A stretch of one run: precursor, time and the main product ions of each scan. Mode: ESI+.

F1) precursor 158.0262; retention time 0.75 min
100.072 [7.3] / 106.990 [23.0] / 116.975 [23.3] / 125.000 [7.6] / 138.998 [9.6] / 141.055 [8.7] / 142.982 [11.7] / 146.960 [17.5] / 150.971 [8.7] / 158.026 [100.0]

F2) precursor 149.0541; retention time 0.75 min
79.047 [7.9] / 105.029 [5.5] / 134.947 [12.0] / 149.058 [100.0]

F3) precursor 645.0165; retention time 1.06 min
246.015 [34.6] / 350.976 [65.4] / 424.793 [50.0] / 470.996 [42.3] / 489.083 [50.0] / 523.020 [61.5] / 549.803 [40.4] / 583.170 [40.4] / 622.034 [34.6] / 645.016 [100.0]

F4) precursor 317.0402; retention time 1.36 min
132.107 [7.5] / 149.001 [7.2] / 149.060 [100.0] / 150.069 [9.7] / 151.091 [8.1] / 242.006 [7.5] / 266.987 [10.0] / 274.998 [9.1] / 282.973 [7.8] / 317.040 [20.1]

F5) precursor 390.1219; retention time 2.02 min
137.085 [4.4] / 189.034 [3.7] / 196.952 [3.1] / 197.091 [3.9] / 205.038 [3.3] / 214.088 [31.3] / 272.107 [3.1] / 357.198 [3.3] / 375.212 [4.2] / 390.125 [100.0]

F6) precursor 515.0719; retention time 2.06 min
215.013 [12.2] / 282.130 [33.0] / 283.129 [26.9] / 337.118 [11.4] / 348.057 [15.0] / 394.050 [21.3] / 435.110 [100.0] / 436.122 [26.0] / 437.115 [19.4] / 467.497 [12.2]

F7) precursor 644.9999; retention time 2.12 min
129.097 [18.1] / 210.902 [18.1] / 321.039 [22.8] / 502.774 [26.8] / 522.823 [18.1] / 541.828 [18.9] / 564.284 [19.7] / 568.961 [19.7] / 622.026 [19.7] / 645.009 [100.0]

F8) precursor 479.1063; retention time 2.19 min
238.095 [17.1] / 268.106 [22.3] / 285.112 [42.8] / 296.104 [15.8] / 312.099 [53.0] / 313.102 [11.7] / 327.119 [78.4] / 358.084 [54.8] / 359.086 [14.3] / 479.105 [100.0]

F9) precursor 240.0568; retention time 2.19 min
88.036 [33.6] / 120.016 [21.2] / 122.026 [100.0] / 122.059 [19.7] / 149.066 [21.9] / 152.987 [62.1] / 180.046 [86.1] / 198.077 [59.9] / 210.100 [34.3] / 211.106 [25.5]

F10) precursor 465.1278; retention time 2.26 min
298.118 [96.2] / 299.125 [47.5] / 313.139 [95.3] / 314.149 [8.5] / 315.147 [10.0] / 344.108 [34.8] / 346.121 [8.7] / 406.235 [7.4] / 420.909 [9.4] / 465.130 [100.0]

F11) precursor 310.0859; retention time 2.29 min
88.038 [4.2] / 130.048 [16.4] / 181.043 [100.0] / 182.046 [10.8] / 199.020 [4.7] / 310.088 [18.8]

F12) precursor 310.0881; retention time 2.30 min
85.098 [4.4] / 130.049 [12.8] / 166.025 [7.0] / 181.042 [100.0] / 183.042 [12.0] / 185.061 [5.0] / 230.960 [5.7] / 259.856 [5.5] / 281.004 [5.2] / 288.930 [5.7]

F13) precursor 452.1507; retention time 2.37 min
152.088 [15.7] / 285.144 [30.9] / 286.149 [6.6] / 299.155 [6.3] / 300.165 [66.6] / 301.172 [11.7] / 302.149 [4.4] / 331.131 [16.0] / 332.133 [4.8] / 452.151 [100.0]

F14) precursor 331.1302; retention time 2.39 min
149.058 [68.7] / 154.087 [4.0] / 181.041 [3.1] / 198.056 [6.4] / 298.150 [3.7] / 314.097 [11.0] / 331.131 [100.0]

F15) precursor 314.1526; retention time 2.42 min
149.059 [100.0] / 150.063 [10.4] / 156.915 [5.6] / 193.010 [4.8] / 227.059 [5.4] / 235.034 [5.2] / 243.141 [4.6] / 299.012 [4.4] / 314.152 [20.4]

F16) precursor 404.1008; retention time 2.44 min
228.069 [100.0] / 229.071 [10.4] / 404.100 [12.1]

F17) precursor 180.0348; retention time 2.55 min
107.067 [4.2] / 122.062 [6.2] / 139.062 [4.3] / 150.053 [11.3] / 153.071 [4.3] / 157.974 [4.7] / 163.064 [14.0] / 165.012 [26.0] / 168.067 [19.1] / 180.034 [100.0]

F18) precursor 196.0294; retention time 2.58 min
83.927 [6.0] / 133.086 [5.7] / 163.052 [30.5] / 164.055 [25.2] / 164.990 [6.2] / 172.979 [8.3] / 177.027 [5.5] / 179.026 [5.2] / 194.119 [6.2] / 196.029 [100.0]

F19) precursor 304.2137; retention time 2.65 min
79.049 [6.5] / 85.025 [12.2] / 125.094 [12.7] / 162.124 [7.1] / 166.089 [5.8] / 188.067 [9.9] / 263.042 [6.5] / 283.065 [6.0] / 286.130 [6.2] / 304.216 [100.0]

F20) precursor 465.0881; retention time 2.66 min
215.106 [29.3] / 277.011 [33.1] / 286.204 [38.3] / 295.093 [100.0] / 296.101 [65.4] / 299.093 [33.8] / 313.103 [40.6] / 326.057 [48.9] / 344.069 [86.5] / 449.102 [34.6]

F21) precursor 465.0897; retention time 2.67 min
282.086 [17.8] / 287.127 [15.4] / 295.095 [27.6] / 296.097 [19.2] / 313.105 [66.7] / 326.065 [32.4] / 344.071 [30.5] / 462.233 [44.0] / 463.167 [15.4] / 465.091 [100.0]

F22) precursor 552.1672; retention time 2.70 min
152.089 [18.1] / 181.092 [11.3] / 182.055 [12.6] / 228.032 [14.1] / 247.101 [10.7] / 285.140 [31.4] / 299.167 [12.6] / 300.167 [40.8] / 334.934 [11.0] / 552.163 [100.0]

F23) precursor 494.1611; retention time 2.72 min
152.104 [7.3] / 165.093 [9.6] / 182.065 [9.8] / 221.076 [6.6] / 285.141 [24.2] / 286.152 [11.4] / 300.167 [47.3] / 301.164 [14.4] / 365.119 [10.5] / 494.164 [100.0]

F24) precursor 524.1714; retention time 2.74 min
166.104 [6.2] / 214.892 [6.4] / 282.154 [11.5] / 285.142 [38.5] / 286.150 [10.8] / 299.165 [7.4] / 300.165 [100.0] / 301.172 [21.1] / 314.857 [8.2] / 524.175 [87.6]

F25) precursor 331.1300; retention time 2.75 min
149.057 [15.5] / 182.062 [2.8] / 216.962 [2.4] / 258.130 [2.7] / 272.135 [2.5] / 283.125 [5.0] / 315.096 [1.8] / 316.106 [7.6] / 320.974 [2.0] / 331.130 [100.0]

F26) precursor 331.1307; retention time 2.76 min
149.057 [14.5] / 150.088 [2.4] / 216.908 [2.9] / 239.050 [2.4] / 288.923 [2.8] / 298.155 [2.9] / 299.154 [2.3] / 315.246 [2.4] / 316.108 [2.6] / 331.132 [100.0]

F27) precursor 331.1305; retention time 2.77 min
149.058 [22.5] / 151.098 [2.0] / 213.085 [1.9] / 243.097 [2.0] / 272.148 [5.2] / 283.123 [3.1] / 293.036 [2.5] / 299.151 [2.2] / 316.102 [3.0] / 331.130 [100.0]

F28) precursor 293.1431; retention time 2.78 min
163.149 [6.3] / 169.057 [11.9] / 182.999 [5.3] / 195.099 [7.3] / 197.079 [18.7] / 219.138 [6.8] / 245.062 [8.1] / 249.033 [5.3] / 260.105 [5.8] / 293.146 [100.0]

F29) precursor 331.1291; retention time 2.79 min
149.059 [25.0] / 150.060 [4.0] / 265.899 [3.5] / 272.149 [5.3] / 273.154 [3.9] / 283.128 [2.9] / 298.149 [7.4] / 315.129 [3.2] / 316.105 [6.8] / 331.131 [100.0]

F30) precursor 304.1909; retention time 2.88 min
141.127 [5.5] / 151.106 [5.3] / 153.017 [5.3] / 215.144 [5.7] / 217.954 [5.3] / 219.132 [6.0] / 241.175 [5.7] / 286.176 [8.9] / 287.187 [19.3] / 304.191 [100.0]

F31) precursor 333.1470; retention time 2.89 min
149.058 [28.9] / 150.089 [12.4] / 151.095 [6.3] / 152.089 [13.8] / 182.061 [30.3] / 183.072 [5.6] / 299.161 [6.4] / 300.165 [9.4] / 331.129 [17.6] / 333.147 [100.0]

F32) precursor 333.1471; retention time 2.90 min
120.077 [7.9] / 149.056 [36.1] / 150.087 [11.6] / 152.084 [12.4] / 168.098 [10.3] / 182.064 [35.9] / 300.168 [10.3] / 331.128 [46.9] / 331.225 [12.4] / 333.145 [100.0]

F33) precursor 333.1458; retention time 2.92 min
149.057 [48.8] / 150.060 [10.6] / 150.090 [10.1] / 152.086 [9.9] / 182.062 [13.2] / 258.127 [7.3] / 296.213 [7.0] / 300.167 [7.5] / 331.129 [100.0] / 333.143 [74.5]

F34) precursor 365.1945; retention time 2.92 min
171.082 [25.5] / 182.061 [20.0] / 254.163 [18.6] / 277.076 [21.4] / 285.180 [20.7] / 317.184 [38.6] / 331.221 [26.2] / 349.241 [17.9] / 363.123 [20.0] / 365.193 [100.0]

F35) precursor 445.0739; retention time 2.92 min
151.098 [18.3] / 182.062 [100.0] / 235.170 [11.2] / 237.178 [12.5] / 300.166 [18.3] / 304.206 [11.5] / 361.040 [12.5] / 365.119 [26.8] / 366.112 [15.3] / 442.792 [15.6]

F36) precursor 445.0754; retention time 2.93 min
182.064 [100.0] / 184.067 [13.1] / 235.164 [12.7] / 253.176 [8.3] / 257.156 [8.9] / 269.085 [8.7] / 285.144 [15.1] / 300.171 [7.3] / 365.118 [33.1] / 366.120 [22.0]

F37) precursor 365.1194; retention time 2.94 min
123.080 [40.6] / 180.098 [95.7] / 193.883 [43.5] / 219.030 [42.0] / 219.085 [100.0] / 241.194 [39.1] / 277.209 [39.1] / 286.189 [39.1] / 356.990 [50.7] / 362.689 [42.0]

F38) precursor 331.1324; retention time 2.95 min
105.034 [5.1] / 113.132 [4.5] / 120.082 [5.3] / 139.110 [4.5] / 149.057 [37.4] / 168.102 [5.4] / 185.127 [4.9] / 253.116 [5.9] / 283.113 [5.9] / 331.130 [100.0]

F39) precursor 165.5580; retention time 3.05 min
84.956 [60.0] / 100.042 [55.0] / 125.088 [95.0] / 125.983 [57.5] / 143.994 [67.5] / 145.047 [75.0] / 147.042 [45.0] / 148.074 [87.5] / 155.044 [75.0] / 162.005 [100.0]

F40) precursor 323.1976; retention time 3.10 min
75.097 [7.6] / 177.978 [8.2] / 207.030 [8.7] / 213.127 [12.4] / 227.140 [8.2] / 262.099 [6.5] / 287.217 [9.9] / 288.214 [11.5] / 289.224 [7.3] / 323.197 [100.0]

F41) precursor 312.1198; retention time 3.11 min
85.025 [24.8] / 121.099 [7.6] / 149.055 [4.1] / 149.096 [5.1] / 251.128 [13.4] / 310.202 [100.0] / 312.121 [16.4]

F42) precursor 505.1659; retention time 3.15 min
152.089 [14.6] / 164.918 [9.0] / 199.024 [15.1] / 227.137 [8.3] / 285.019 [9.8] / 285.139 [39.5] / 300.165 [100.0] / 333.229 [8.5] / 503.222 [26.3] / 505.168 [46.3]

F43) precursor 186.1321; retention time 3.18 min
75.021 [6.9] / 127.099 [8.9] / 135.078 [7.1] / 140.110 [7.7] / 145.103 [26.9] / 153.020 [7.4] / 162.062 [10.0] / 163.114 [100.0] / 180.965 [6.0] / 181.124 [14.9]

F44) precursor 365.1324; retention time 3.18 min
194.945 [48.1] / 199.018 [100.0] / 215.161 [40.4] / 229.047 [44.2] / 243.107 [44.2] / 261.179 [44.2] / 306.082 [63.4] / 310.062 [57.7] / 348.079 [48.1] / 352.979 [48.1]

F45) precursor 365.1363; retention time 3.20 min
160.888 [6.6] / 184.972 [7.9] / 202.954 [6.9] / 252.843 [6.6] / 261.111 [7.3] / 292.907 [6.3] / 305.102 [6.3] / 327.168 [11.2] / 348.183 [5.9] / 365.138 [100.0]

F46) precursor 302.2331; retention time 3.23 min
85.024 [12.5] / 131.085 [4.3] / 144.116 [4.8] / 160.977 [3.5] / 188.070 [4.5] / 212.949 [6.9] / 240.020 [4.2] / 243.157 [9.4] / 285.228 [4.2] / 302.236 [100.0]

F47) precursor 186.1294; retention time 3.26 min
79.022 [4.7] / 89.038 [4.5] / 127.089 [13.4] / 144.088 [5.6] / 144.990 [4.7] / 145.104 [19.2] / 163.115 [100.0] / 179.969 [4.7] / 181.122 [33.2] / 186.130 [30.4]

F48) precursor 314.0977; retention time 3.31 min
85.024 [9.1] / 144.102 [8.2] / 149.057 [100.0] / 150.059 [9.1] / 157.048 [19.7] / 255.156 [43.4] / 256.116 [9.8] / 259.095 [9.5] / 312.219 [8.2] / 314.098 [68.9]

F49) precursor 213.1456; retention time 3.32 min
75.019 [8.3] / 98.012 [12.5] / 99.038 [8.6] / 157.014 [7.3] / 166.134 [5.5] / 193.989 [6.6] / 197.068 [6.2] / 200.103 [12.1] / 213.144 [100.0]

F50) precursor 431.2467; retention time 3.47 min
133.100 [8.9] / 145.098 [17.2] / 173.130 [10.7] / 255.211 [93.2] / 256.217 [9.5] / 303.763 [9.5] / 365.017 [12.5] / 388.894 [9.5] / 388.923 [9.8] / 431.250 [100.0]

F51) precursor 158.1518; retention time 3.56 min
102.090 [6.2] / 125.002 [7.0] / 158.153 [100.0]

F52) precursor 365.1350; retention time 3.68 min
99.105 [9.8] / 258.933 [5.8] / 259.948 [7.7] / 282.936 [8.7] / 303.146 [6.6] / 305.145 [7.1] / 321.035 [7.4] / 324.918 [9.0] / 362.968 [8.2] / 365.136 [100.0]

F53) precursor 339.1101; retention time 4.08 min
337.105 [100.0] / 339.109 [10.8]

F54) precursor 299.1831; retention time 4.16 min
159.026 [5.6] / 197.031 [4.7] / 208.974 [4.5] / 232.931 [4.5] / 238.864 [4.5] / 239.240 [5.6] / 253.176 [7.7] / 254.187 [6.0] / 281.095 [4.3] / 299.185 [100.0]

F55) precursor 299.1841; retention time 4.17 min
183.090 [6.8] / 237.140 [5.5] / 257.250 [5.8] / 258.247 [5.2] / 266.980 [7.1] / 299.184 [100.0]

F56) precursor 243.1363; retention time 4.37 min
135.967 [3.9] / 145.063 [4.6] / 148.975 [4.2] / 157.040 [4.9] / 221.852 [5.1] / 243.136 [100.0]

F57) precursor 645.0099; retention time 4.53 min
295.854 [28.3] / 337.095 [21.2] / 435.896 [19.2] / 506.254 [100.0] / 552.788 [21.2] / 580.107 [21.2] / 581.370 [21.2] / 611.313 [20.2] / 642.278 [20.2] / 645.013 [22.2]

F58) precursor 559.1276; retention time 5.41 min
133.064 [3.4] / 224.066 [4.3] / 287.008 [7.5] / 337.106 [3.3] / 355.074 [5.6] / 357.069 [10.7] / 372.114 [3.1] / 373.099 [8.0] / 461.419 [2.9] / 559.131 [100.0]

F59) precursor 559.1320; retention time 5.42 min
223.066 [3.2] / 224.064 [2.9] / 225.037 [2.9] / 225.058 [1.7] / 226.064 [2.2] / 299.060 [1.9] / 357.070 [2.2] / 372.107 [3.0] / 373.100 [7.5] / 559.131 [100.0]

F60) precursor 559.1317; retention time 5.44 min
125.986 [3.4] / 210.012 [3.4] / 216.884 [3.7] / 223.062 [5.7] / 225.064 [5.9] / 299.061 [5.2] / 371.102 [4.9] / 373.097 [8.6] / 438.853 [3.5] / 559.130 [100.0]

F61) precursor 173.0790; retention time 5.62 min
133.926 [6.2] / 169.948 [5.2] / 173.077 [100.0]

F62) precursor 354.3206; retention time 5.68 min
77.002 [8.1] / 113.069 [8.4] / 127.093 [8.9] / 131.082 [13.0] / 293.266 [10.3] / 313.294 [10.0] / 314.293 [16.8] / 331.300 [100.0] / 332.303 [13.0] / 354.319 [49.0]

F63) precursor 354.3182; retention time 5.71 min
77.002 [15.0] / 96.018 [8.0] / 122.064 [8.3] / 129.071 [9.7] / 147.080 [27.1] / 295.161 [10.6] / 313.291 [24.8] / 331.303 [100.0] / 332.306 [22.1] / 349.313 [19.2]

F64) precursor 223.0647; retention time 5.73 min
138.960 [16.8] / 142.942 [26.2] / 156.981 [17.8] / 180.875 [38.3] / 191.004 [21.5] / 200.973 [60.7] / 207.038 [37.4] / 208.031 [22.4] / 211.041 [18.7] / 223.064 [100.0]

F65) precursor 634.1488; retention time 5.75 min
223.151 [8.2] / 226.030 [8.2] / 373.108 [6.6] / 374.101 [15.3] / 375.110 [9.0] / 447.125 [13.2] / 571.214 [7.7] / 571.982 [6.9] / 631.261 [10.7] / 634.151 [100.0]

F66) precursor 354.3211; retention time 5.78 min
75.019 [11.4] / 93.033 [21.1] / 95.014 [10.8] / 121.070 [12.6] / 122.072 [10.5] / 131.088 [31.9] / 313.288 [27.5] / 331.302 [100.0] / 332.310 [25.4] / 354.316 [47.4]

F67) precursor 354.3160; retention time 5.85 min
95.012 [9.9] / 101.040 [10.6] / 131.085 [9.9] / 147.083 [21.0] / 313.288 [28.5] / 314.292 [25.0] / 329.290 [10.6] / 331.304 [100.0] / 332.310 [17.8] / 349.316 [8.4]

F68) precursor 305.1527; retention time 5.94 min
189.066 [34.8] / 212.199 [33.3] / 237.893 [42.0] / 252.909 [100.0] / 254.893 [49.3] / 262.895 [44.9] / 280.900 [81.2] / 282.890 [65.2] / 283.906 [47.8] / 303.207 [47.8]

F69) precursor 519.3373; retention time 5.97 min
235.045 [17.9] / 347.178 [80.6] / 348.181 [34.4] / 403.205 [12.6] / 403.246 [73.1] / 404.242 [16.2] / 459.304 [100.0] / 460.297 [21.3] / 477.009 [9.9] / 481.283 [22.0]

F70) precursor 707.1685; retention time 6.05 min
223.063 [5.4] / 356.077 [7.0] / 357.071 [7.2] / 371.100 [11.7] / 372.097 [5.5] / 373.098 [11.2] / 430.089 [7.7] / 431.089 [7.2] / 447.120 [6.5] / 707.168 [100.0]

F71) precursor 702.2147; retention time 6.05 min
223.063 [43.2] / 285.010 [28.3] / 297.083 [28.9] / 299.060 [32.5] / 355.070 [92.7] / 356.070 [26.2] / 371.101 [100.0] / 372.103 [44.1] / 429.093 [28.9] / 445.122 [49.2]

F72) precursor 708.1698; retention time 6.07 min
209.031 [5.7] / 223.067 [6.9] / 287.012 [6.5] / 299.087 [6.8] / 359.068 [5.9] / 373.093 [6.1] / 374.101 [6.7] / 448.119 [8.8] / 449.125 [6.7] / 708.170 [100.0]

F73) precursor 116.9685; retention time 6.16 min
74.934 [87.3] / 75.941 [56.3] / 92.944 [63.6] / 94.939 [38.2] / 97.009 [50.9] / 102.933 [41.8] / 116.970 [100.0]

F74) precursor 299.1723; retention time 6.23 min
109.095 [47.4] / 228.102 [55.2] / 230.022 [68.4] / 237.986 [63.1] / 241.097 [47.4] / 243.898 [47.4] / 245.181 [44.7] / 263.176 [100.0] / 277.035 [50.0] / 283.179 [60.5]

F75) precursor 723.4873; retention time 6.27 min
439.201 [13.2] / 495.265 [29.5] / 551.333 [44.5] / 607.391 [59.3] / 608.392 [43.2] / 663.454 [100.0] / 664.451 [35.6] / 665.466 [14.1] / 685.432 [26.6] / 686.442 [17.7]

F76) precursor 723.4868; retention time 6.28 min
495.269 [31.1] / 551.333 [37.7] / 552.334 [12.5] / 607.396 [41.6] / 608.391 [20.7] / 609.404 [8.5] / 663.453 [100.0] / 664.460 [56.4] / 685.436 [35.5] / 686.439 [20.4]

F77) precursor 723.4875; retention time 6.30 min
439.205 [8.8] / 495.263 [12.7] / 551.327 [33.3] / 552.330 [7.4] / 607.390 [45.7] / 608.395 [15.5] / 663.455 [100.0] / 664.456 [51.6] / 685.437 [31.9] / 686.438 [9.5]

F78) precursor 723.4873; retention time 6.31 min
439.205 [7.0] / 495.264 [13.4] / 551.330 [24.5] / 552.334 [7.3] / 607.391 [28.0] / 608.394 [10.7] / 663.453 [100.0] / 664.456 [48.6] / 665.460 [11.7] / 685.437 [25.8]

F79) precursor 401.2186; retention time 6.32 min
352.677 [100.0] / 353.179 [49.2] / 353.677 [46.7] / 367.995 [32.2] / 368.995 [23.9] / 377.007 [22.8] / 378.001 [60.6] / 379.003 [19.0] / 387.008 [16.7] / 389.703 [21.1]

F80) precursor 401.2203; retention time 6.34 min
352.680 [100.0] / 353.186 [40.2] / 353.679 [20.0] / 354.673 [10.0] / 357.996 [11.3] / 368.999 [10.2] / 378.004 [47.8] / 387.002 [12.8] / 389.708 [16.3] / 399.309 [14.0]

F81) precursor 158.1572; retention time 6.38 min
99.059 [25.8] / 102.091 [45.2] / 115.964 [74.2] / 116.071 [20.4] / 117.958 [75.3] / 133.970 [100.0] / 135.968 [20.4]

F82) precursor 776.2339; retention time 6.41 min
223.062 [40.3] / 297.082 [25.0] / 299.064 [24.5] / 355.070 [66.1] / 371.100 [100.0] / 372.102 [26.0] / 429.091 [23.6] / 445.120 [49.0] / 446.117 [22.5] / 503.108 [29.5]

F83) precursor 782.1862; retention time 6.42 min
299.063 [21.0] / 355.069 [22.1] / 371.107 [23.0] / 372.113 [20.7] / 373.104 [20.1] / 374.096 [22.4] / 429.085 [18.7] / 431.085 [20.1] / 448.118 [27.0] / 782.184 [100.0]

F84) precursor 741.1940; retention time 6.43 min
281.053 [15.3] / 299.063 [100.0] / 300.064 [25.9] / 355.070 [31.8] / 356.070 [14.6] / 359.027 [24.2] / 415.039 [21.2] / 429.087 [32.3] / 503.106 [48.3] / 504.111 [30.7]

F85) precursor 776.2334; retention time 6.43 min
223.063 [43.3] / 299.063 [37.8] / 355.073 [87.1] / 356.070 [31.4] / 359.028 [41.0] / 371.104 [100.0] / 429.088 [31.8] / 430.087 [43.5] / 445.115 [29.4] / 503.111 [29.8]

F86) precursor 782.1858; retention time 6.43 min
227.046 [17.3] / 356.076 [19.8] / 357.070 [50.7] / 358.066 [20.1] / 363.033 [19.1] / 371.105 [29.5] / 374.103 [27.4] / 447.112 [17.0] / 663.466 [24.0] / 782.191 [100.0]

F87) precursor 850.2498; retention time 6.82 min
223.065 [22.7] / 285.015 [26.8] / 299.059 [43.0] / 355.070 [100.0] / 356.069 [40.7] / 359.030 [37.6] / 371.104 [95.9] / 372.102 [39.7] / 445.120 [35.0] / 446.117 [22.5]

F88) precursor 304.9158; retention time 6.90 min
234.895 [23.9] / 250.890 [14.0] / 253.909 [11.8] / 254.905 [13.3] / 261.893 [11.8] / 262.891 [22.8] / 264.887 [15.5] / 280.900 [100.0] / 282.896 [34.6] / 298.912 [25.5]

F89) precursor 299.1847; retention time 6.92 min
89.054 [7.7] / 121.098 [6.8] / 171.994 [6.8] / 218.870 [7.7] / 228.235 [7.7] / 238.863 [7.1] / 241.124 [7.4] / 279.151 [8.0] / 295.974 [10.1] / 299.183 [100.0]

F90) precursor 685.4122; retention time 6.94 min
337.097 [11.0] / 345.068 [12.0] / 457.194 [19.2] / 513.255 [24.1] / 514.252 [15.1] / 569.326 [37.1] / 570.323 [12.4] / 625.383 [100.0] / 626.388 [60.5] / 627.397 [21.0]

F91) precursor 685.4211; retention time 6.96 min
243.190 [9.1] / 314.036 [8.9] / 339.210 [7.7] / 457.197 [8.0] / 513.251 [17.1] / 514.306 [9.7] / 569.318 [32.0] / 625.383 [100.0] / 626.332 [8.3] / 626.382 [31.4]

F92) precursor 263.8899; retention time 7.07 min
116.966 [8.5] / 141.069 [8.5] / 212.882 [11.2] / 233.901 [11.9] / 234.893 [21.0] / 240.875 [11.9] / 252.903 [28.1] / 262.131 [100.0] / 262.162 [15.9] / 263.893 [17.3]

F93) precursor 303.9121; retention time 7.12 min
193.878 [22.1] / 244.884 [24.3] / 252.930 [22.6] / 262.896 [36.3] / 263.902 [23.4] / 265.884 [22.6] / 280.904 [100.0] / 281.903 [49.1] / 282.894 [48.7] / 298.910 [38.1]

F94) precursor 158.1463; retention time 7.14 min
94.940 [22.4] / 102.939 [17.8] / 113.915 [17.8] / 114.956 [17.8] / 115.959 [28.0] / 117.956 [61.7] / 132.991 [16.8] / 133.971 [100.0] / 148.959 [20.6]

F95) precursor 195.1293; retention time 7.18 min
87.040 [13.9] / 89.057 [100.0] / 90.061 [20.0] / 133.088 [26.1] / 152.935 [22.4] / 154.931 [40.6] / 170.948 [17.6] / 171.917 [17.0] / 177.101 [20.6] / 190.960 [15.2]

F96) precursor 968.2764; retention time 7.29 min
299.062 [36.6] / 355.070 [99.5] / 356.070 [36.3] / 359.026 [36.3] / 371.101 [100.0] / 372.104 [38.3] / 429.090 [61.0] / 431.091 [26.2] / 445.123 [38.9] / 446.114 [27.3]

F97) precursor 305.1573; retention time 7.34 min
232.880 [7.7] / 234.893 [11.0] / 237.890 [5.9] / 252.908 [11.2] / 254.904 [5.2] / 280.893 [14.6] / 298.907 [6.5] / 300.902 [8.9] / 303.140 [5.8] / 305.157 [100.0]

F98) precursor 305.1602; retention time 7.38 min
74.957 [4.7] / 209.879 [4.4] / 211.899 [4.6] / 218.900 [4.0] / 234.888 [5.7] / 280.897 [10.7] / 282.896 [10.8] / 300.905 [4.0] / 303.135 [7.0] / 305.157 [100.0]

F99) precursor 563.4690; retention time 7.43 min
209.120 [20.7] / 237.111 [15.9] / 281.298 [20.6] / 282.279 [86.8] / 293.176 [15.0] / 299.310 [17.6] / 309.328 [17.0] / 310.310 [100.0] / 311.318 [18.1] / 327.341 [18.8]

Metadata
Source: Homo sapiens
Mass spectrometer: maXis
This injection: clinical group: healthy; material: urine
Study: DrugMetabolism
